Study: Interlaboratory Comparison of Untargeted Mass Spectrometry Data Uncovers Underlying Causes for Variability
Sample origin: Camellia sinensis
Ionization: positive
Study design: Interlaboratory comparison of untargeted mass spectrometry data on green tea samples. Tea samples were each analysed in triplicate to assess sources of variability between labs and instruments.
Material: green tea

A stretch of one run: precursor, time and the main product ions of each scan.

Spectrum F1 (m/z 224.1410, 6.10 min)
big peaks (above 30% of base peak) | 93.0704, 121.0651, 165.0552
mid-size peaks (10-30%) | 79.0548, 101.9495
small peaks (below 10%) | 58.0641, 91.0534, 94.0723, 100.1131, 166.0592

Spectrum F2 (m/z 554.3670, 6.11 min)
big peaks (above 30% of base peak) | 104.1081, 184.0745, 520.3370, 536.3364
mid-size peaks (10-30%) | 299.1081, 521.3470, 537.3320
small peaks (below 10%) | 131.0494, 424.2032, 502.3302

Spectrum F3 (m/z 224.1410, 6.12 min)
big peaks (above 30% of base peak) | 93.0704, 165.0555
mid-size peaks (10-30%) | 101.9506, 121.0657
small peaks (below 10%) | 60.0791, 79.0550, 94.0712, 100.1125, 119.0509, 166.0562

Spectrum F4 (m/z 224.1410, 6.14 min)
big peaks (above 30% of base peak) | 93.0704, 165.0553
mid-size peaks (10-30%) | 101.9489, 121.0656, 166.0594
small peaks (below 10%) | 58.0650, 79.0543, 100.1103, 142.9794

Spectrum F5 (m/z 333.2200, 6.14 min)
big peaks (above 30% of base peak) | 79.0562, 119.0880, 181.0596, 191.9773, 217.0698, 291.1194, 294.1791, 295.1549, 301.2339, 317.2117

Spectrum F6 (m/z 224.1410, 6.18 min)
big peaks (above 30% of base peak) | 93.0706, 165.0551
mid-size peaks (10-30%) | 101.9501, 121.0658, 166.0587
small peaks (below 10%) | 60.0812, 79.0539, 100.1141, 119.0521

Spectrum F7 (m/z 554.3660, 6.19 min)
big peaks (above 30% of base peak) | 104.1080, 131.0530, 184.0753, 229.1604, 520.3395, 521.3494, 536.3329
mid-size peaks (10-30%) | 245.1511, 424.2076, 536.3758

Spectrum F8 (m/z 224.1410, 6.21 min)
big peaks (above 30% of base peak) | 93.0710, 165.0551
mid-size peaks (10-30%) | 101.9497, 121.0654
small peaks (below 10%) | 79.0542, 100.1131, 166.0595

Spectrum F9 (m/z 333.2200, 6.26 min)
big peaks (above 30% of base peak) | 107.0846, 133.1016, 153.1315, 164.9999, 225.1017, 235.1272, 249.1810, 315.1922, 317.2095, 319.2296

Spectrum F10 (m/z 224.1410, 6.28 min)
big peaks (above 30% of base peak) | 93.0704, 121.0649, 165.0545
mid-size peaks (10-30%) | 79.0553, 101.9494, 166.0585
small peaks (below 10%) | 100.1116, 122.0673, 142.9768

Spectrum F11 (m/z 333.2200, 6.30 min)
big peaks (above 30% of base peak) | 93.0692, 95.0814, 105.0710, 136.0517, 155.0825, 195.0992, 235.1260, 235.1428, 251.0934, 317.2083

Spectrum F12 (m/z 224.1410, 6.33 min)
big peaks (above 30% of base peak) | 93.0698, 121.0659, 165.0560
mid-size peaks (10-30%) | 101.9506
small peaks (below 10%) | 79.0545, 142.9762, 166.0554

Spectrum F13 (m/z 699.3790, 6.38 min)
big peaks (above 30% of base peak) | 131.0513, 184.0734, 435.3236, 453.3387, 659.1314, 682.4001
mid-size peaks (10-30%) | 535.3751, 608.2631

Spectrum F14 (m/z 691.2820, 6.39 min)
big peaks (above 30% of base peak) | 691.2567
small peaks (below 10%) | 691.3363, 691.4002

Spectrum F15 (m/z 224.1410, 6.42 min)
big peaks (above 30% of base peak) | 93.0709, 165.0558
mid-size peaks (10-30%) | 101.9512, 121.0652, 166.0589
small peaks (below 10%) | 79.0560, 119.0483

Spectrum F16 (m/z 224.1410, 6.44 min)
big peaks (above 30% of base peak) | 165.0551
mid-size peaks (10-30%) | 93.0702, 101.9495, 121.0653, 166.0588
small peaks (below 10%) | 79.0547, 119.0489

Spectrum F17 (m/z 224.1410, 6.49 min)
big peaks (above 30% of base peak) | 93.0699, 165.0551
mid-size peaks (10-30%) | 101.9502, 121.0656
small peaks (below 10%) | 58.0643, 79.0536, 100.1108, 166.0575

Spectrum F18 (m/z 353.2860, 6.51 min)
big peaks (above 30% of base peak) | 261.2219
mid-size peaks (10-30%) | 95.0859, 109.1015, 135.1173, 149.1333, 173.1324, 243.2110, 262.2248
small peaks (below 10%) | 121.1015, 163.1488

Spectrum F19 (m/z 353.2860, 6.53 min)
big peaks (above 30% of base peak) | 261.2217
mid-size peaks (10-30%) | 109.1015, 135.1173, 149.1334, 173.1328, 243.2114, 262.2252
small peaks (below 10%) | 95.0863, 121.1015, 123.1172

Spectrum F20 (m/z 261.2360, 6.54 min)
big peaks (above 30% of base peak) | 93.0700, 107.0866, 121.1026, 135.1176, 149.1334, 163.1485, 243.2101
mid-size peaks (10-30%) | 95.0857, 133.1034, 161.1319

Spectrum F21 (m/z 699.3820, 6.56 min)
big peaks (above 30% of base peak) | 184.0746, 659.1424

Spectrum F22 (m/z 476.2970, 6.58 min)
big peaks (above 30% of base peak) | 335.2577
mid-size peaks (10-30%) | 304.2645, 336.2626, 458.2654
small peaks (below 10%) | 216.0633, 261.2213

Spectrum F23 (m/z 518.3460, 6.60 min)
big peaks (above 30% of base peak) | 104.1079, 184.0742
mid-size peaks (10-30%) | 500.3139
small peaks (below 10%) | 185.0770, 501.3176

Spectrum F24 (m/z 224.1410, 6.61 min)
big peaks (above 30% of base peak) | 93.0703, 165.0552
mid-size peaks (10-30%) | 101.9501, 121.0653, 166.0588
small peaks (below 10%) | 79.0549, 94.0732, 100.1121, 119.0510

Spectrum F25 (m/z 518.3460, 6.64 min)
big peaks (above 30% of base peak) | 104.1078, 184.0742
mid-size peaks (10-30%) | 500.3138
small peaks (below 10%) | 185.0775, 335.2589, 501.3173

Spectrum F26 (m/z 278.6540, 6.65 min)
big peaks (above 30% of base peak) | 81.0704, 95.0868, 99.0412, 112.9941, 156.8909, 161.1361, 184.0759, 195.9302, 201.0486, 240.1018

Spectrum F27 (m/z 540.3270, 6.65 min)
big peaks (above 30% of base peak) | 104.1072, 481.2299
mid-size peaks (10-30%) | 379.1601, 455.2125, 482.2363
small peaks (below 10%) | 105.1081, 281.1855, 321.1902, 349.1678, 384.2497

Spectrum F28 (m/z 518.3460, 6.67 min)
big peaks (above 30% of base peak) | 104.1076, 184.0745
mid-size peaks (10-30%) | 335.2583, 500.3151
small peaks (below 10%) | 105.1129, 185.0777, 261.2210, 336.2636, 501.3194

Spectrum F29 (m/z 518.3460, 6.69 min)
big peaks (above 30% of base peak) | 104.1068, 184.0739, 335.2572
mid-size peaks (10-30%) | 500.3120
small peaks (below 10%) | 88.0406, 106.0498, 261.2215, 336.2606, 501.3196

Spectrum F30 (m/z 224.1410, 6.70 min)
big peaks (above 30% of base peak) | 93.0699, 165.0549
mid-size peaks (10-30%) | 101.9509, 121.0651, 166.0588
small peaks (below 10%) | 58.0654, 79.0543

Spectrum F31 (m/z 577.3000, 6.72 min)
big peaks (above 30% of base peak) | 155.0115, 261.2197, 335.2586
mid-size peaks (10-30%) | 243.2103, 262.2263, 317.0630, 317.2467, 336.2626, 415.2251, 559.2598

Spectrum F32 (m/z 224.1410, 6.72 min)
big peaks (above 30% of base peak) | 93.0709, 165.0557
mid-size peaks (10-30%) | 101.9503, 121.0651, 166.0610
small peaks (below 10%) | 58.0656, 60.0821, 79.0539, 122.0687, 142.9779

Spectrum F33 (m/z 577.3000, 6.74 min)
big peaks (above 30% of base peak) | 155.0117, 261.2213, 335.2574
mid-size peaks (10-30%) | 243.2109, 317.0588, 336.2609, 415.2248, 559.2650
small peaks (below 10%) | 149.1323, 317.2453

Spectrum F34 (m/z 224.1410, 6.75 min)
big peaks (above 30% of base peak) | 93.0704, 121.0645, 165.0555
mid-size peaks (10-30%) | 101.9507, 166.0581
small peaks (below 10%) | 79.0548, 94.0742, 100.1146, 119.0482

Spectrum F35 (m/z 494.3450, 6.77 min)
big peaks (above 30% of base peak) | 104.1081, 184.0743
mid-size peaks (10-30%) | 476.3139
small peaks (below 10%) | 185.0767, 477.3150

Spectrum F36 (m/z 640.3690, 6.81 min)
big peaks (above 30% of base peak) | 337.2734, 556.3019, 557.3081
mid-size peaks (10-30%) | 152.0728, 188.0930, 338.2762, 538.2918, 586.3124, 604.3248, 622.3347

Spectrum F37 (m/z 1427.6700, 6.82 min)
big peaks (above 30% of base peak) | 625.1567, 825.4478, 826.4536
mid-size peaks (10-30%) | 626.1619, 827.4613
small peaks (below 10%) | 333.2369

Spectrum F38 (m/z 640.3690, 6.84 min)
big peaks (above 30% of base peak) | 337.2739, 556.3025, 557.3049
mid-size peaks (10-30%) | 338.2766, 538.2914, 539.2964, 586.3145, 604.3208, 622.3323
small peaks (below 10%) | 188.0919

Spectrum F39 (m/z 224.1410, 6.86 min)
big peaks (above 30% of base peak) | 165.0548
mid-size peaks (10-30%) | 93.0709, 101.9513, 121.0650
small peaks (below 10%) | 79.0541, 97.9624, 100.1106, 119.0474, 166.0580

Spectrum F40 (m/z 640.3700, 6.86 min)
big peaks (above 30% of base peak) | 337.2733, 556.3041, 557.3046
mid-size peaks (10-30%) | 188.0918, 338.2763, 538.2959, 539.2955, 586.3106, 622.3399
small peaks (below 10%) | 604.3194

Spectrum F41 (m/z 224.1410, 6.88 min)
big peaks (above 30% of base peak) | 93.0706, 121.0663, 165.0550
mid-size peaks (10-30%) | 101.9508
small peaks (below 10%) | 79.0557, 119.0473, 122.0686, 142.9779, 166.0595, 182.9614

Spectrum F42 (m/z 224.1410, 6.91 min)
big peaks (above 30% of base peak) | 93.0701, 165.0551
mid-size peaks (10-30%) | 101.9504, 121.0659, 166.0598
small peaks (below 10%) | 79.0532, 100.1135

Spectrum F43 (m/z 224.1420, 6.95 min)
big peaks (above 30% of base peak) | 93.0707, 165.0550
mid-size peaks (10-30%) | 101.9503, 121.0663, 207.0332
small peaks (below 10%) | 60.0817, 79.0553, 166.0597

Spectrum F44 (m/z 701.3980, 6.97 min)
big peaks (above 30% of base peak) | 701.3718
small peaks (below 10%) | 701.2911, 701.4495

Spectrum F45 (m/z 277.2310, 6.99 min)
big peaks (above 30% of base peak) | 93.0705, 107.0865, 121.1017, 135.1176, 149.1333
mid-size peaks (10-30%) | 79.0548, 81.0707, 95.0868, 133.1013, 163.1490

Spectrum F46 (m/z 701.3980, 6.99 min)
big peaks (above 30% of base peak) | 184.0747, 409.1664, 521.3456, 539.3208

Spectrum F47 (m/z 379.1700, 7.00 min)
big peaks (above 30% of base peak) | 119.0492
mid-size peaks (10-30%) | 120.0547, 221.1133, 221.1249, 359.1650
small peaks (below 10%) | 85.0632, 222.1202, 228.0638, 278.1425, 299.1881

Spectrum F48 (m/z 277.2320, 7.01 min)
big peaks (above 30% of base peak) | 93.0706, 107.0866, 121.1021, 135.1174, 149.1337
mid-size peaks (10-30%) | 79.0542, 81.0707, 95.0860, 109.1012, 133.1029

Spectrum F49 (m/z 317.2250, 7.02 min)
big peaks (above 30% of base peak) | 299.1993
mid-size peaks (10-30%) | 147.0324, 268.1302, 273.2155, 277.1512, 300.1980
small peaks (below 10%) | 195.0671, 201.1608, 235.0938, 235.1091

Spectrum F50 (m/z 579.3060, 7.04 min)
big peaks (above 30% of base peak) | 261.2211, 353.2685
mid-size peaks (10-30%) | 243.2107, 262.2258, 335.2566, 354.2717, 561.2717
small peaks (below 10%) | 163.1470, 244.2138, 336.2608

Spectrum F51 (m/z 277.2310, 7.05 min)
big peaks (above 30% of base peak) | 93.0705, 95.0854, 107.0860, 121.1023, 135.1171, 149.1327
mid-size peaks (10-30%) | 81.0703, 109.1024, 133.1013, 147.0308

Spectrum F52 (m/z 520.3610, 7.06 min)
big peaks (above 30% of base peak) | 104.1077, 184.0741
mid-size peaks (10-30%) | 502.3295
small peaks (below 10%) | 185.0772, 503.3330

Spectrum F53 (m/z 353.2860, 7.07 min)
big peaks (above 30% of base peak) | 261.2211
mid-size peaks (10-30%) | 95.0858, 109.1021, 123.1180, 135.1188, 243.2119, 262.2265, 335.2582
small peaks (below 10%) | 121.1018, 173.1331

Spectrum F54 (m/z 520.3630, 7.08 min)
big peaks (above 30% of base peak) | 104.1079, 184.0743
mid-size peaks (10-30%) | 502.3295
small peaks (below 10%) | 184.1143, 185.0771, 503.3325

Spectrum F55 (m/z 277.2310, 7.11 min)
big peaks (above 30% of base peak) | 81.0716, 93.0702, 95.0866, 107.0858, 121.1028, 135.1189, 149.1340
mid-size peaks (10-30%) | 112.9888, 201.0448, 235.1680

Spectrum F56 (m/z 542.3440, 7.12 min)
big peaks (above 30% of base peak) | 104.1083, 483.2469
mid-size peaks (10-30%) | 484.2511
small peaks (below 10%) | 146.9848, 485.2539

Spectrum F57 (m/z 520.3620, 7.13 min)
big peaks (above 30% of base peak) | 104.1079, 184.0740
mid-size peaks (10-30%) | 502.3298
small peaks (below 10%) | 185.0750, 503.3320

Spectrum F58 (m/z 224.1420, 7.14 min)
big peaks (above 30% of base peak) | 93.0710, 121.0651, 165.0555
mid-size peaks (10-30%) | 101.9498
small peaks (below 10%) | 58.0655, 79.0574, 94.0741, 119.0496, 122.0676, 166.0595

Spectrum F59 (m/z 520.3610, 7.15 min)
big peaks (above 30% of base peak) | 104.1079, 184.0742
mid-size peaks (10-30%) | 502.3299
small peaks (below 10%) | 185.0767, 337.2764, 503.3322

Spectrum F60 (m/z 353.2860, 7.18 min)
big peaks (above 30% of base peak) | 261.2219
mid-size peaks (10-30%) | 121.1017, 135.1175, 149.1328, 243.2110, 262.2245
small peaks (below 10%) | 95.0861, 109.1015, 123.1174, 173.1330

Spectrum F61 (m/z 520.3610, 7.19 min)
big peaks (above 30% of base peak) | 104.1078, 184.0741, 502.3277
mid-size peaks (10-30%) | 263.2375, 337.2745
small peaks (below 10%) | 185.0789, 338.2751, 503.3372

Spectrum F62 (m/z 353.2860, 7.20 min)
big peaks (above 30% of base peak) | 261.2218
mid-size peaks (10-30%) | 95.0860, 109.1016, 135.1176, 149.1336, 173.1330, 243.2107, 262.2253
small peaks (below 10%) | 121.1022, 163.1489

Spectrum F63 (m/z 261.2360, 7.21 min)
big peaks (above 30% of base peak) | 93.0701, 107.0864, 121.1016, 135.1178, 149.1331, 161.1338, 163.1487, 243.2103
mid-size peaks (10-30%) | 95.0857, 109.1019

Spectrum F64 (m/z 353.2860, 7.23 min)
big peaks (above 30% of base peak) | 261.2217
mid-size peaks (10-30%) | 135.1178, 149.1336, 243.2113, 262.2261
small peaks (below 10%) | 81.0703, 95.0861, 159.1187, 163.1477, 173.1323

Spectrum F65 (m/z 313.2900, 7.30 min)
big peaks (above 30% of base peak) | 71.0852, 81.0707, 85.1020, 95.0851, 109.1018, 123.1155, 187.1115, 239.2387, 257.2461
mid-size peaks (10-30%) | 137.1339

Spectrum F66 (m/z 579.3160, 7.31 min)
big peaks (above 30% of base peak) | 155.0117, 263.2372, 337.2750
mid-size peaks (10-30%) | 245.2267, 317.0666, 338.2766, 561.2777
small peaks (below 10%) | 264.2332, 264.2479, 425.2841

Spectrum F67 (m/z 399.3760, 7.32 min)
big peaks (above 30% of base peak) | 296.2953
mid-size peaks (10-30%) | 283.2638, 297.2985

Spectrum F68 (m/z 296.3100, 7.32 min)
big peaks (above 30% of base peak) | 97.1025, 198.1310, 241.1304, 279.2321
mid-size peaks (10-30%) | 81.0694, 91.0544, 215.9485, 256.2562, 258.2742, 285.8229

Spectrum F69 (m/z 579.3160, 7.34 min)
big peaks (above 30% of base peak) | 155.0112, 263.2346, 337.2735
mid-size peaks (10-30%) | 245.2277, 317.0648, 338.2774, 561.2755
small peaks (below 10%) | 149.1249, 264.2382, 425.2889

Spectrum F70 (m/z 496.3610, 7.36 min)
big peaks (above 30% of base peak) | 104.1076, 184.0740
mid-size peaks (10-30%) | 478.3289
small peaks (below 10%) | 185.0770, 479.3355

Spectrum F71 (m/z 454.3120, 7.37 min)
big peaks (above 30% of base peak) | 313.2739
mid-size peaks (10-30%) | 282.2731, 314.2788
small peaks (below 10%) | 155.0090, 393.2324, 413.2637, 436.2832

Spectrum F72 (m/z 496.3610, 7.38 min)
big peaks (above 30% of base peak) | 104.1078, 184.0743
mid-size peaks (10-30%) | 478.3295
small peaks (below 10%) | 185.0771, 479.3330

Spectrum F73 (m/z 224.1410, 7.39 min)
big peaks (above 30% of base peak) | 93.0699, 121.0652, 165.0556
mid-size peaks (10-30%) | 79.0548, 101.9515, 166.0576
small peaks (below 10%) | 119.0512

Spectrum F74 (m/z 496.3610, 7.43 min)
big peaks (above 30% of base peak) | 104.1077, 184.0744
mid-size peaks (10-30%) | 478.3293
small peaks (below 10%) | 105.1109, 185.0773, 479.3327

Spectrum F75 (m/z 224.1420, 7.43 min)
big peaks (above 30% of base peak) | 121.0651, 165.0552
mid-size peaks (10-30%) | 79.0542, 93.0701, 101.9504
small peaks (below 10%) | 60.0836, 100.1133, 166.0586

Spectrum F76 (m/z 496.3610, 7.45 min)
big peaks (above 30% of base peak) | 104.1078, 184.0739
mid-size peaks (10-30%) | 478.3302
small peaks (below 10%) | 105.1109, 185.0772, 479.3348

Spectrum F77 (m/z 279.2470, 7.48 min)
big peaks (above 30% of base peak) | 67.0547, 81.0704, 95.0861, 109.1020, 123.1172, 137.1333
mid-size peaks (10-30%) | 107.0861, 151.1475, 173.1330, 209.1555

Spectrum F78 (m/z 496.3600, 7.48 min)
big peaks (above 30% of base peak) | 104.1078, 184.0741
mid-size peaks (10-30%) | 478.3295
small peaks (below 10%) | 185.0749, 479.3347

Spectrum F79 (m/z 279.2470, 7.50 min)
big peaks (above 30% of base peak) | 81.0702, 95.0864, 109.1009, 123.1184, 137.1329
mid-size peaks (10-30%) | 67.0539, 121.1015, 135.1174, 173.1335, 261.2204

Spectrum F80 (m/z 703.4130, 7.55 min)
big peaks (above 30% of base peak) | 184.0764
mid-size peaks (10-30%) | 229.1495

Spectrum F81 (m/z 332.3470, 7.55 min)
big peaks (above 30% of base peak) | 91.0552, 240.2683
mid-size peaks (10-30%) | 241.2730
small peaks (below 10%) | 58.0644, 135.0792, 206.1274, 251.0924

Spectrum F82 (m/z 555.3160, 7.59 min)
big peaks (above 30% of base peak) | 155.0109, 313.2744
mid-size peaks (10-30%) | 239.2374, 314.2777, 317.0633, 393.2422, 537.2819
small peaks (below 10%) | 394.2408, 401.2886, 538.2893

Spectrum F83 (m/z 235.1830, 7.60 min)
big peaks (above 30% of base peak) | 179.1064
mid-size peaks (10-30%) | 119.0496, 180.1094, 195.0906
small peaks (below 10%) | 57.0698, 93.0709, 109.1035, 135.1102, 138.0650, 196.0915

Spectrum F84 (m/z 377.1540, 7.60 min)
big peaks (above 30% of base peak) | 119.0503, 219.1003
mid-size peaks (10-30%) | 83.0510, 220.1062
small peaks (below 10%) | 89.0582, 241.0844, 309.1512

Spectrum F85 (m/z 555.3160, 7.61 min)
big peaks (above 30% of base peak) | 155.0112, 313.2741
mid-size peaks (10-30%) | 239.2361, 314.2776, 317.0649, 393.2418, 537.2863
small peaks (below 10%) | 394.2454, 401.2886, 538.2857

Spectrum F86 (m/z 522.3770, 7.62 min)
big peaks (above 30% of base peak) | 104.1077, 184.0742
mid-size peaks (10-30%) | 504.3465
small peaks (below 10%) | 105.1103, 185.0777, 505.3494

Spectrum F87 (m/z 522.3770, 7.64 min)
big peaks (above 30% of base peak) | 104.1079, 184.0742
mid-size peaks (10-30%) | 504.3448
small peaks (below 10%) | 185.0779, 505.3480

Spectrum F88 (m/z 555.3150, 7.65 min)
big peaks (above 30% of base peak) | 155.0109, 313.2735
mid-size peaks (10-30%) | 239.2372, 314.2775, 317.0649, 393.2411, 401.2890
small peaks (below 10%) | 394.2464, 537.2836

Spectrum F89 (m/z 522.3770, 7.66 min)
big peaks (above 30% of base peak) | 104.1079, 184.0744
mid-size peaks (10-30%) | 504.3453
small peaks (below 10%) | 185.0775, 505.3479

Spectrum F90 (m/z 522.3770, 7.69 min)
big peaks (above 30% of base peak) | 104.1077, 184.0742
mid-size peaks (10-30%) | 504.3451
small peaks (below 10%) | 185.0768, 505.3474

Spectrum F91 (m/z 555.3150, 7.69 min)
big peaks (above 30% of base peak) | 155.0110, 313.2746
mid-size peaks (10-30%) | 239.2375, 314.2765, 317.0622, 393.2388, 401.2895, 537.2812
small peaks (below 10%) | 394.2440

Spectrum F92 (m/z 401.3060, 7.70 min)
big peaks (above 30% of base peak) | 239.2359, 283.2654
mid-size peaks (10-30%) | 97.0276, 119.0485, 127.0416, 149.0988, 184.0710, 240.2434, 284.2655, 297.2990

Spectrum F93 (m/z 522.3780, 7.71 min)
big peaks (above 30% of base peak) | 104.1079, 184.0742
mid-size peaks (10-30%) | 504.3455
small peaks (below 10%) | 185.0759, 505.3460

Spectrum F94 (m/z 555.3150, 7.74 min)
big peaks (above 30% of base peak) | 155.0108, 313.2744
mid-size peaks (10-30%) | 239.2358, 314.2760, 317.0615, 393.2397, 401.2925, 537.2822

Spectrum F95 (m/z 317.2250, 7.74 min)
big peaks (above 30% of base peak) | 147.0311, 171.1148, 219.1684, 278.2677
mid-size peaks (10-30%) | 71.0847, 153.1757, 163.1456, 220.1881, 277.2523, 278.1459

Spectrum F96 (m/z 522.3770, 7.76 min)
big peaks (above 30% of base peak) | 104.1076, 184.0739
mid-size peaks (10-30%) | 504.3424
small peaks (below 10%) | 86.0978, 185.0787, 313.2737, 505.3339

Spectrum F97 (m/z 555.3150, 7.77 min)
big peaks (above 30% of base peak) | 155.0110, 313.2749
mid-size peaks (10-30%) | 239.2368, 314.2776, 393.2449
small peaks (below 10%) | 57.0715, 317.0659, 383.2795, 401.2892, 537.2820

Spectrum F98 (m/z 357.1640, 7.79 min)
big peaks (above 30% of base peak) | 317.2105
mid-size peaks (10-30%) | 318.2100
small peaks (below 10%) | 88.0235, 106.0464, 106.0541, 219.1713, 306.2758, 315.1878, 338.2815

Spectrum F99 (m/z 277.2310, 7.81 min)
big peaks (above 30% of base peak) | 81.0705, 93.0717, 107.0871, 135.1171, 147.1173, 151.1127, 161.1323, 207.1393, 235.1710, 259.2038

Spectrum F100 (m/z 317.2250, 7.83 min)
big peaks (above 30% of base peak) | 88.9220, 149.8830, 152.1128, 196.9496, 209.0681, 219.1743, 220.1742, 221.0645, 237.1206, 262.1493

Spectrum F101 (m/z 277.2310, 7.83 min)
big peaks (above 30% of base peak) | 93.0701, 119.0876, 135.1164, 151.1133, 235.1687
mid-size peaks (10-30%) | 79.0558, 81.0699, 133.1012, 147.1181, 259.2084

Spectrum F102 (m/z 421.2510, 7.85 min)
big peaks (above 30% of base peak) | 321.1440
mid-size peaks (10-30%) | 146.9821, 203.0452, 221.0556, 322.1471

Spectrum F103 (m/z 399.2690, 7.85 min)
big peaks (above 30% of base peak) | 199.0731, 299.1622
mid-size peaks (10-30%) | 83.0862, 101.0965, 143.0107
small peaks (below 10%) | 57.0687, 200.0759, 300.1668, 357.1508, 358.1514

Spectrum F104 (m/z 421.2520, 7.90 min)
big peaks (above 30% of base peak) | 321.1433
mid-size peaks (10-30%) | 146.9825, 221.0569, 322.1488
small peaks (below 10%) | 112.0762, 203.0405, 341.1771, 379.2185

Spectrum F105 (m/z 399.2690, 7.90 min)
big peaks (above 30% of base peak) | 199.0738, 299.1617
mid-size peaks (10-30%) | 83.0858, 101.0958, 143.0108, 200.0761, 283.2631, 296.2934, 357.1438, 358.1493

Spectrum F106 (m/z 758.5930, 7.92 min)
big peaks (above 30% of base peak) | 184.0743
small peaks (below 10%) | 185.0759

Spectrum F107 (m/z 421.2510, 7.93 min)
big peaks (above 30% of base peak) | 146.9823, 321.1434
mid-size peaks (10-30%) | 203.0411, 322.1502, 379.2230
small peaks (below 10%) | 69.0714, 219.1726, 221.0555, 341.1720, 380.2206

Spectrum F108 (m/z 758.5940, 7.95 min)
big peaks (above 30% of base peak) | 184.0737
small peaks (below 10%) | 185.0762

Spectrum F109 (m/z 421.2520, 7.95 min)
big peaks (above 30% of base peak) | 146.9818, 321.1445
mid-size peaks (10-30%) | 221.0572, 322.1465, 341.1730, 379.2264
small peaks (below 10%) | 203.0363, 203.0479, 219.1772, 342.1715

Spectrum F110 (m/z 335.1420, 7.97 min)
big peaks (above 30% of base peak) | 81.0707, 95.0868, 263.2391
mid-size peaks (10-30%) | 93.0730, 109.0997, 121.1001, 123.1181, 125.0194, 133.1023, 149.1322

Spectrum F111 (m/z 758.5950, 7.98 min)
big peaks (above 30% of base peak) | 184.0734
small peaks (below 10%) | 185.0775

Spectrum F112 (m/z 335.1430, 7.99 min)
big peaks (above 30% of base peak) | 81.0702, 83.0857, 91.0524, 95.0864, 107.0874, 109.1043, 121.1011, 123.0387, 149.1296, 163.1476

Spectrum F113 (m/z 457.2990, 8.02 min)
big peaks (above 30% of base peak) | 111.0446, 129.0555, 211.1332, 229.1430
mid-size peaks (10-30%) | 83.0860, 141.0911, 193.1222, 212.1366, 339.1804, 439.2689

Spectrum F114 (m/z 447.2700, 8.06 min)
big peaks (above 30% of base peak) | 155.0122, 311.2587
mid-size peaks (10-30%) | 83.0860, 136.9991, 193.0273, 211.0379, 237.2150, 237.2302, 312.2627, 411.3606

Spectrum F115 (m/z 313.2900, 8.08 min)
big peaks (above 30% of base peak) | 71.0860, 81.0713, 83.0856, 85.1015, 95.0867, 109.1019, 257.2473
mid-size peaks (10-30%) | 57.0695, 97.0998, 239.2366

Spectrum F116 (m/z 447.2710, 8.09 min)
big peaks (above 30% of base peak) | 137.0015, 155.0110, 237.2216, 311.2572, 411.3613
mid-size peaks (10-30%) | 193.0273, 211.0428, 312.2679, 412.3674, 429.3759

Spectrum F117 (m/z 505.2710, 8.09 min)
big peaks (above 30% of base peak) | 176.9937, 195.0036
mid-size peaks (10-30%) | 105.0692, 311.2592, 313.2742, 351.2504, 413.2053, 487.2469
small peaks (below 10%) | 337.2784, 431.2195

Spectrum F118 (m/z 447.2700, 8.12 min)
big peaks (above 30% of base peak) | 155.0101, 311.2575
mid-size peaks (10-30%) | 60.9387, 137.0011, 193.0250, 211.0356, 237.2214, 312.2637
small peaks (below 10%) | 85.1024, 411.3592
